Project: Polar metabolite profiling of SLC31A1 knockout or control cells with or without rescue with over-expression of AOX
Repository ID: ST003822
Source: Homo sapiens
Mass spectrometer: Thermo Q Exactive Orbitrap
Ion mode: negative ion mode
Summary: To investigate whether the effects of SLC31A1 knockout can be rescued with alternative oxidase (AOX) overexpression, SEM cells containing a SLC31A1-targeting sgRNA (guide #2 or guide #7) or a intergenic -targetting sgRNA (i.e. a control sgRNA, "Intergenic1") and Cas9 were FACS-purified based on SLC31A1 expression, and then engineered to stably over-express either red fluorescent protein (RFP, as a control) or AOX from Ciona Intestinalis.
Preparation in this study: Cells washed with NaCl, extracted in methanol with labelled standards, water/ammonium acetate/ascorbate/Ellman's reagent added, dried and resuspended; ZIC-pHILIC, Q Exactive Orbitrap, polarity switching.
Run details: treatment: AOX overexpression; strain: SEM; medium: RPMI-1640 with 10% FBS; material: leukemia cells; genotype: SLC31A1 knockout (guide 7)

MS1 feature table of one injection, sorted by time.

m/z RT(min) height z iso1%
185.969 1.57 2.4e5 - -
122.991 1.57 2.2e5 - -
423.230 1.57 2.1e5 - -
105.751 1.57 2.1e5 - -
94.753 1.57 2.1e5 - -
179.017 1.57 1.9e5 - -
892.578 1.57 1.5e5 - -
241.217 1.57 1.5e5 - -
378.805 1.57 1.4e5 - -
896.608 1.57 1.4e5 - -
422.758 1.57 1.2e5 - -
225.010 1.57 9.6e4 - -
106.996 1.57 8.2e4 - -
182.028 1.57 8.0e4 - -
364.988 1.59 1.5e6 1 16
349.009 1.59 1.5e6 1 16
347.035 1.59 1.3e6 1 18
408.981 1.59 9.2e5 1 14
351.979 1.59 7.6e5 - -
423.057 1.59 5.5e5 - -
420.034 1.59 4.6e5 1 19
379.058 1.59 4.6e5 - -
378.957 1.59 4.5e5 - -
422.950 1.59 4.2e5 - -
227.202 1.59 3.5e5 - -
336.328 1.59 3.2e5 1 25
244.009 1.59 2.2e5 - -
337.013 1.59 2.2e5 - -
248.080 1.59 1.9e5 - -
423.075 1.59 1.8e5 - -
341.061 1.59 1.0e5 - -
363.979 1.59 1.0e5 - -
378.928 1.59 1.0e5 - -
698.562 1.59 9.1e4 - -
225.996 1.59 8.0e4 - -
226.041 1.59 7.6e4 - -
798.255 1.60 3.6e5 1 50
844.578 1.60 3.3e5 - -
426.998 1.60 2.4e5 - -
305.019 1.60 2.4e5 - -
894.593 1.60 2.4e5 - -
299.260 1.60 2.3e5 - -
274.003 1.60 2.0e5 - -
154.997 1.60 1.9e5 - -
768.558 1.60 1.4e5 - -
213.186 1.60 9.5e4 - -
164.018 1.60 7.9e4 - -
448.139 1.60 7.6e4 - -
91.178 1.60 7.3e4 - -
846.594 1.62 1.1e6 - -
138.020 1.62 6.5e5 - -
205.160 1.62 1.9e5 - -
743.546 1.62 1.5e5 - -
828.580 1.62 1.2e5 - -
210.041 1.62 1.1e5 - -
806.561 1.62 1.1e5 1 70
112.988 1.62 9.4e4 - -
223.134 1.62 7.3e4 - -
269.213 1.62 7.3e4 - -
309.171 1.64 7.3e5 1 21
375.250 1.64 5.1e5 1 15
378.943 1.64 9.5e4 - -
818.561 1.65 6.6e5 1 55
870.593 1.65 4.8e5 1 62
868.578 1.65 4.4e5 1 57
842.563 1.65 4.0e5 1 44
193.091 1.65 3.0e5 - -
239.060 1.65 2.1e5 - -
845.582 1.65 1.5e5 - -
528.273 1.65 1.3e5 - -
318.999 1.65 1.2e5 - -
233.155 1.65 1.2e5 - -
895.596 1.65 1.0e5 - -
699.501 1.65 9.9e4 - -
834.590 1.65 7.5e4 - -
426.988 1.67 1.3e5 - -
792.545 1.67 1.0e6 1 39
847.598 1.67 5.6e5 - -
860.616 1.67 1.7e5 - -
866.562 1.67 1.4e5 1 42
269.140 1.67 1.2e5 - -
854.599 1.67 1.2e5 - -
258.008 1.67 1.2e5 - -
801.582 1.67 8.5e4 - -
100.986 1.67 8.3e4 - -
746.516 1.67 7.8e4 - -
724.528 1.67 7.4e4 - -
764.570 1.70 2.5e5 - -
185.155 1.70 1.3e5 - -
194.989 1.70 7.3e4 - -
172.958 1.70 7.0e4 - -
778.568 1.72 1.2e5 - -
861.619 1.72 8.4e4 - -
761.552 1.72 8.3e4 - -
795.563 1.72 8.1e4 - -
480.310 1.74 7.8e4 - -
763.567 1.75 6.1e5 - -
856.614 1.75 9.5e4 - -
123.056 1.75 7.1e4 - -
379.047 1.77 2.2e5 - -
584.359 1.77 1.4e5 - -
498.289 1.77 1.4e5 1 33
849.613 1.77 2.7e5 - -
135.030 1.77 2.2e5 - -
289.102 1.77 2.2e5 - -
149.010 1.77 8.1e4 - -
333.092 1.80 5.4e5 - -
422.766 1.80 1.2e5 - -
765.575 1.80 8.7e4 - -
378.974 1.82 1.3e5 - -
378.812 1.82 1.2e5 - -
251.483 1.82 1.1e5 - -
193.052 1.82 8.8e4 - -
556.327 1.82 8.7e4 - -
332.975 1.84 9.9e4 - -
456.973 1.85 3.0e5 - -
350.985 1.85 1.7e5 - -
850.616 1.85 1.1e5 - -
349.978 1.86 2.0e5 - -
639.902 1.86 9.3e4 - -
192.049 1.87 7.7e5 - -
848.609 1.87 6.0e5 - -
425.005 1.87 4.0e5 - -
393.022 1.87 1.6e5 - -
806.596 1.87 1.4e5 - -
334.095 1.87 1.4e5 - -
352.982 1.87 1.4e5 - -
158.127 1.87 1.3e5 - -
716.528 1.87 1.2e5 - -
154.003 1.87 1.2e5 - -
776.563 1.87 1.1e5 - -
873.611 1.87 1.0e5 - -
94.114 1.87 9.9e4 - -
874.623 1.87 9.9e4 - -
154.996 1.87 9.0e4 - -
239.140 1.87 8.7e4 - -
416.948 1.87 7.5e4 - -
779.575 1.87 7.4e4 - -
201.114 1.87 7.2e4 - -
458.971 1.89 1.3e5 - -
336.018 1.89 1.2e5 - -
503.973 1.89 1.2e5 1 37
506.979 1.89 1.5e5 1 23
745.562 1.89 1.4e5 - -
423.035 1.89 1.2e5 - -
153.992 1.89 1.1e5 - -
423.235 1.89 8.3e4 - -
226.009 1.89 8.1e4 - -
551.959 1.89 8.0e4 - -
379.209 1.89 7.8e4 - -
154.985 1.89 7.3e4 - -
426.989 1.91 1.2e5 - -
354.963 1.92 1.1e5 - -
226.181 1.92 8.0e4 - -
199.134 1.92 7.0e4 - -
744.558 1.94 2.7e5 - -
378.814 1.96 7.1e4 - -
165.041 1.99 5.2e5 - -
790.551 1.99 9.1e4 - -
157.124 2.02 1.2e6 - -
138.020 2.02 6.4e5 - -
279.045 2.02 3.3e5 - -
172.958 2.02 8.6e4 - -
257.981 2.04 7.2e4 - -
302.061 2.04 1.0e6 1 16
171.139 2.04 5.9e5 1 12
378.023 2.04 2.9e5 - -
209.009 2.04 1.8e5 - -
212.012 2.04 1.5e5 - -
770.060 2.04 1.3e5 1 54
393.982 2.04 1.3e5 - -
323.035 2.04 1.2e5 - -
284.050 2.04 1.1e5 1 20
130.931 2.04 8.6e4 - -
123.015 2.04 7.8e4 - -
144.111 2.04 7.6e4 - -
834.590 2.04 7.5e4 - -
423.229 2.04 7.0e4 - -
272.063 2.07 3.5e5 - -
197.996 2.07 1.5e5 - -
334.033 2.07 8.5e4 - -
221.082 2.07 7.6e4 - -
133.041 2.07 7.6e4 - -
198.955 2.07 7.2e4 - -
243.180 2.09 1.0e5 - -
254.052 2.09 1.4e5 - -
295.898 2.09 1.2e5 - -
182.038 2.09 9.7e4 - -
268.073 2.11 2.5e5 - -
242.176 2.12 8.1e5 - -
143.108 2.12 8.0e5 - -
457.054 2.12 2.9e5 1 25
151.010 2.12 1.4e5 - -
272.050 2.12 1.2e5 - -
448.307 2.12 1.2e5 1 32
183.103 2.12 9.3e4 - -
413.064 2.12 7.0e4 - -
129.092 2.14 7.1e5 - -
228.161 2.14 1.1e5 - -
163.077 2.14 9.3e4 - -
273.066 2.14 7.9e4 - -
148.988 2.17 2.1e5 - -
153.023 2.17 9.7e4 - -
561.971 2.17 8.8e4 - -
570.041 2.19 1.5e5 1 42
178.983 2.19 2.7e5 - -
123.010 2.19 1.7e5 - -
168.984 2.19 8.4e4 - -
121.998 2.19 8.2e4 - -
85.004 2.19 8.1e4 - -
185.119 2.19 8.1e4 - -
151.993 2.22 1.4e5 - -
101.061 2.22 9.2e4 - -
277.029 2.22 9.0e4 - -
87.045 2.22 8.5e4 - -
171.067 2.22 8.4e4 - -
149.010 2.22 7.9e4 - -
161.036 2.24 1.5e6 1 11
125.988 2.24 1.1e6 1 7
199.976 2.24 1.0e6 - -
126.996 2.24 7.1e5 - -
201.973 2.24 3.5e5 - -
182.046 2.24 3.0e5 - -
148.988 2.24 2.9e5 - -
178.984 2.24 2.7e5 - -
197.013 2.24 2.6e5 - -
141.983 2.24 2.4e5 - -
128.993 2.24 2.3e5 - -
482.255 2.24 1.1e5 - -
209.003 2.24 9.8e4 - -
169.087 2.24 8.5e4 - -
213.964 2.24 8.2e4 - -
194.006 2.24 7.0e4 - -
115.076 2.27 1.0e6 - -
149.042 2.27 1.5e5 - -
236.002 2.27 1.5e5 - -
196.007 2.27 1.2e5 - -
312.997 2.27 8.4e4 - -
151.051 2.29 1.0e6 - -
475.111 2.29 9.8e5 1 22
129.056 2.29 9.3e5 - -
136.054 2.29 5.7e5 - -
107.061 2.29 4.3e5 - -
177.031 2.29 2.9e5 - -
179.056 2.29 2.0e5 - -
167.046 2.29 1.5e5 - -
253.047 2.29 1.4e5 - -
334.050 2.29 9.8e4 - -
105.046 2.29 9.2e4 - -
173.119 2.29 8.9e4 - -
178.979 2.29 8.0e4 - -
894.592 2.29 7.9e4 - -
477.037 2.29 7.9e4 - -
385.035 2.29 7.7e4 - -
222.014 2.29 7.2e4 - -
398.970 2.29 7.0e4 - -
661.058 2.31 8.4e5 1 40
497.093 2.31 1.5e5 1 27
229.023 2.31 8.6e4 - -
149.036 2.32 1.4e6 1 8
133.041 2.32 4.3e5 - -
381.981 2.32 2.2e5 - -
134.049 2.32 1.2e5 - -
112.040 2.32 1.1e5 - -
151.000 2.32 1.1e5 - -
143.980 2.32 7.8e4 - -
144.111 2.32 7.0e4 - -
135.015 2.34 2.3e5 - -
117.046 2.34 1.0e5 - -
185.155 2.34 1.0e5 - -
180.999 2.34 8.0e4 - -
221.082 2.34 7.1e4 - -
148.988 2.37 3.3e5 - -
380.056 2.37 1.7e5 - -
822.584 2.37 1.3e5 - -
110.025 2.37 9.9e4 - -
123.010 2.39 2.1e5 - -
93.035 2.42 1.8e5 - -
150.043 2.42 8.1e4 - -
185.082 2.42 7.6e4 - -
435.033 2.42 7.0e4 - -
396.034 2.44 8.1e4 - -
147.057 2.44 6.3e5 - -
135.062 2.44 3.1e5 - -
149.000 2.44 2.8e5 - -
135.098 2.44 1.4e5 - -
257.981 2.44 1.2e5 - -
121.998 2.44 9.2e4 - -
112.999 2.44 8.5e4 - -
151.010 2.44 8.1e4 - -
886.559 2.44 7.2e4 - -
192.067 2.47 2.0e5 - -
157.087 2.47 1.9e5 - -
151.001 2.47 1.4e5 - -
261.937 2.49 7.2e5 1 8
126.012 2.49 6.9e5 - -
149.009 2.49 8.5e4 - -
136.040 2.49 8.4e4 - -
131.071 2.49 7.9e4 - -
210.023 2.49 7.3e4 - -
224.978 2.52 7.2e5 - -
179.000 2.52 3.9e5 - -
148.024 2.52 3.0e5 - -
148.947 2.52 2.2e5 - -
128.009 2.52 2.1e5 - -
162.993 2.52 1.9e5 - -
742.542 2.52 1.2e5 - -
199.982 2.52 9.9e4 - -
260.050 2.52 9.5e4 - -
290.061 2.52 9.2e4 1 10
419.004 2.52 8.9e4 - -
413.943 2.52 8.9e4 - -
147.067 2.52 8.8e4 - -
196.007 2.52 7.8e4 - -
764.569 2.52 7.3e4 - -
122.995 2.55 7.4e5 - -
151.005 2.55 4.7e5 - -
135.061 2.55 2.5e5 - -
247.073 2.55 1.7e5 - -
130.017 2.55 1.2e5 - -
223.980 2.55 1.2e5 - -
347.018 2.55 8.6e4 - -
211.018 2.55 8.6e4 - -
366.059 2.55 8.2e4 1 38
116.014 2.55 8.1e4 - -
134.049 2.55 7.7e4 - -
195.014 2.55 7.7e4 - -
228.161 2.55 7.3e4 - -
132.987 2.55 7.0e4 - -
151.010 2.55 7.0e4 - -
149.000 2.57 3.4e5 - -
123.011 2.57 2.3e5 - -
179.056 2.57 2.1e5 - -
149.042 2.57 2.0e5 - -
173.002 2.57 1.3e5 - -
522.083 2.57 1.3e5 - -
219.078 2.57 1.2e5 - -
225.981 2.57 8.6e4 - -
547.078 2.57 8.1e4 - -
411.039 2.57 7.9e4 - -
140.035 2.57 7.2e4 - -
365.065 2.59 2.2e5 - -
91.022 2.60 5.7e5 - -
83.014 2.60 5.6e5 - -
179.000 2.60 4.3e5 - -
179.992 2.60 3.8e5 - -
449.970 2.60 2.4e5 - -
174.997 2.60 1.4e5 - -
119.025 2.60 9.7e4 - -
241.036 2.60 7.1e4 - -
220.019 2.62 1.2e6 - -
124.003 2.62 2.4e5 - -
149.991 2.62 2.3e5 - -
121.983 2.62 2.2e5 - -
163.052 2.62 1.8e5 - -
310.003 2.62 1.4e5 - -
89.027 2.62 9.8e4 - -
166.015 2.62 9.7e4 - -
184.062 2.62 7.9e4 - -
494.969 2.62 7.9e4 - -
244.986 2.62 7.5e4 - -
204.051 2.62 7.2e4 - -
364.062 2.65 1.3e6 - -
195.004 2.65 8.2e5 - -
397.948 2.65 2.8e5 - -
468.954 2.65 2.8e5 1 22
483.023 2.65 2.3e5 - -
179.003 2.65 1.9e5 - -
121.004 2.65 1.2e5 - -
588.052 2.65 1.2e5 1 28
132.930 2.65 1.1e5 - -
183.077 2.65 8.7e4 - -
429.023 2.65 7.6e4 - -
407.002 2.67 2.6e5 - -
179.000 2.67 4.5e5 - -
179.989 2.67 3.9e5 - -
151.998 2.67 3.0e5 - -
135.062 2.67 2.5e5 - -
144.030 2.67 2.4e5 - -
118.030 2.67 2.2e5 - -
178.928 2.67 2.1e5 - -
148.945 2.67 2.1e5 - -
137.036 2.67 2.1e5 - -
130.931 2.67 2.1e5 - -
259.034 2.67 1.7e5 - -
135.015 2.67 1.6e5 - -
173.018 2.67 1.5e5 - -
109.041 2.67 1.4e5 - -
149.045 2.67 1.1e5 - -
179.059 2.67 1.1e5 - -
212.003 2.67 8.1e4 - -
114.936 2.67 7.7e4 - -
135.100 2.67 7.5e4 - -
185.155 2.67 7.2e4 - -
297.026 2.69 8.9e4 - -
339.030 2.70 2.8e5 - -
533.992 2.70 2.4e5 - -
122.025 2.70 1.9e5 - -
181.062 2.70 1.5e5 - -
348.978 2.70 1.3e5 - -
